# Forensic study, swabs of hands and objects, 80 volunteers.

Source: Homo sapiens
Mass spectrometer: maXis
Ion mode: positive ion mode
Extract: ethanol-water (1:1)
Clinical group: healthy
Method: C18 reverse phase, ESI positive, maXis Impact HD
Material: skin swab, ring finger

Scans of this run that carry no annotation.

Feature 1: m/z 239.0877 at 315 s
up to 5%:
193.042
5 to 25%:
95.084	125.086	149.097	188.037	218.015	220.013	235.073
25 to 60%:
226.123
over 60%:
239.087

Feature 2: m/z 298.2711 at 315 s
25 to 60%:
119.094	121.105	133.065	182.120	233.150	251.258	252.270	255.095	257.245	259.143	266.166	284.051	294.088
over 60%:
280.259

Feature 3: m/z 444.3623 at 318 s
25 to 60%:
141.102	163.104	219.044	308.258	324.269	349.268	359.198	365.217	400.268	405.171	421.706	424.294
over 60%:
307.250	444.368

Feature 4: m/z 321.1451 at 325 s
25 to 60%:
149.065	171.074	176.083	209.054	245.072	270.124	283.271	292.162	301.084	311.174
over 60%:
151.070	236.119	263.062	319.303

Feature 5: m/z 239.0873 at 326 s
5 to 25%:
109.100	115.078	123.044	137.095	150.125	173.977	175.091	181.120	206.110	211.126	221.111	226.128
25 to 60%:
217.112
over 60%:
239.087

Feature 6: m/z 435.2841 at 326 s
5 to 25%:
135.043	149.133	177.019	189.118	209.109	242.067	341.111	391.117	410.227	432.173
25 to 60%:
261.217	364.144	417.281
over 60%:
435.279

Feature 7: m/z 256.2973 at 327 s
5 to 25%:
112.125	117.072	120.991	142.117	145.102	161.099	162.100	165.100	175.138	211.163	229.083	238.115	239.972
over 60%:
256.299

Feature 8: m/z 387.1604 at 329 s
5 to 25%:
165.087	221.191	256.115	342.143	358.140
25 to 60%:
282.272	323.116	364.135	369.320	372.909
over 60%:
136.918	154.932	341.131	359.143

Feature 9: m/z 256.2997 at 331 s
up to 5%:
157.060
5 to 25%:
103.079	109.065	111.079	147.017	164.839	165.069	181.081	191.190	205.115	220.213	229.130	236.932
over 60%:
256.297

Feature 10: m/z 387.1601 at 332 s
5 to 25%:
85.102	113.095	218.905	282.331	308.873	344.885
25 to 60%:
137.098	172.941	225.152	293.231	305.181	364.154	373.672
over 60%:
341.128

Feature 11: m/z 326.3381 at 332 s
5 to 25%:
95.018	101.056	137.098	143.007	161.089	182.082	240.177	275.083	291.192	293.001	308.252	309.187	315.056
over 60%:
326.341

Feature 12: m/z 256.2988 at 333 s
5 to 25%:
107.048	112.085	140.117	156.890	178.059	183.084	211.250	214.259	233.105	239.190	240.144	250.062	254.048
over 60%:
256.296

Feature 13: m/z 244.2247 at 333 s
25 to 60%:
101.058	137.125	139.107	203.986	221.028
over 60%:
95.090	97.101	121.098	165.156	168.982	172.141	225.191	227.194	242.273

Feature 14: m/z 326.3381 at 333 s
5 to 25%:
109.098	121.100	133.059	135.059	169.124	215.165	227.059	227.161	253.180	268.260	279.163	288.196	308.168
over 60%:
326.341

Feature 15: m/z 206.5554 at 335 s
5 to 25%:
125.985	141.092	178.998	179.106	193.014	195.005	196.056	201.005	204.057
25 to 60%:
161.990	195.046	197.011
over 60%:
105.033	160.994

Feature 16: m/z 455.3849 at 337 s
5 to 25%:
151.116	167.075	231.124	243.209	287.182	299.142	306.274	325.165	344.175	352.310	432.737
25 to 60%:
171.140	351.301
over 60%:
350.305

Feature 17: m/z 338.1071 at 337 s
25 to 60%:
95.084	141.083	184.216	185.027	189.145	211.084	222.081	277.181	319.170	321.141	321.208	334.155	338.103
over 60%:
317.177

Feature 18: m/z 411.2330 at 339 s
5 to 25%:
127.106	149.041	149.128	197.098	254.105	263.078	301.056	309.168	312.128	345.227	347.202	409.191
25 to 60%:
299.689
over 60%:
411.231

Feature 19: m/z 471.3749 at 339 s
5 to 25%:
125.095	133.059	173.082	212.167	295.167	333.200	342.654	364.302	370.337	469.224
25 to 60%:
135.120	191.100	351.302
over 60%:
350.302

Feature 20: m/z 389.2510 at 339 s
25 to 60%:
82.027	127.108	227.130	229.110	242.219	266.968	299.245	309.161	364.184	366.660	370.272	387.246
over 60%:
245.133	371.247

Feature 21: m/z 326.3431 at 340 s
5 to 25%:
97.103	155.103	237.212	243.073	253.928	269.165	289.116
25 to 60%:
119.025	181.094	231.004	240.175	283.107	291.195
over 60%:
326.338

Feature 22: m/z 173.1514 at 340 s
up to 5%:
141.999
5 to 25%:
154.137
25 to 60%:
95.088	114.049	124.990	150.014	160.086
over 60%:
109.102	173.152

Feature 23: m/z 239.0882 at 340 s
5 to 25%:
81.068	95.085	123.115	140.991	163.073	184.094	199.068	203.059	207.056	207.766	215.983	217.077	223.209
over 60%:
239.087

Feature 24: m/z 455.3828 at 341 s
25 to 60%:
99.078	101.055	116.075	143.074	335.136	351.292	351.316	360.231	384.740	437.286	437.343	446.189	455.385
over 60%:
350.310

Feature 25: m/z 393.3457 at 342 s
5 to 25%:
110.072	123.040	131.145	183.093	187.120	307.134	321.209	357.084
25 to 60%:
203.153	214.094	311.020	349.162	354.691
over 60%:
393.340

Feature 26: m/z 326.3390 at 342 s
5 to 25%:
89.114	105.066	121.096	163.035	181.075	185.080	220.101	258.273	269.109	277.089	283.097	303.137	324.241
over 60%:
326.343

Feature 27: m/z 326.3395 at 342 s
5 to 25%:
97.027	135.050	170.123	179.072	193.125	201.044	219.217	237.216	269.230	279.051	279.140	286.162	324.241
over 60%:
326.341

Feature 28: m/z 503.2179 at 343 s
25 to 60%:
125.101	147.110	177.127	189.058	220.101	284.171	310.318	311.198	339.158	353.116	472.218	486.383
over 60%:
297.142	381.169

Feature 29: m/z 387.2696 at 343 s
5 to 25%:
175.106	183.028	268.232	268.258	331.251	356.727
25 to 60%:
223.197	228.130	279.167	287.212	318.148	352.198	371.240
over 60%:
387.273

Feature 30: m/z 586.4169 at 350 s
5 to 25%:
109.100	200.171	228.082	245.129	278.142	331.257	337.200	436.255	569.386	570.384	570.405	584.312
25 to 60%:
586.414
over 60%:
199.168
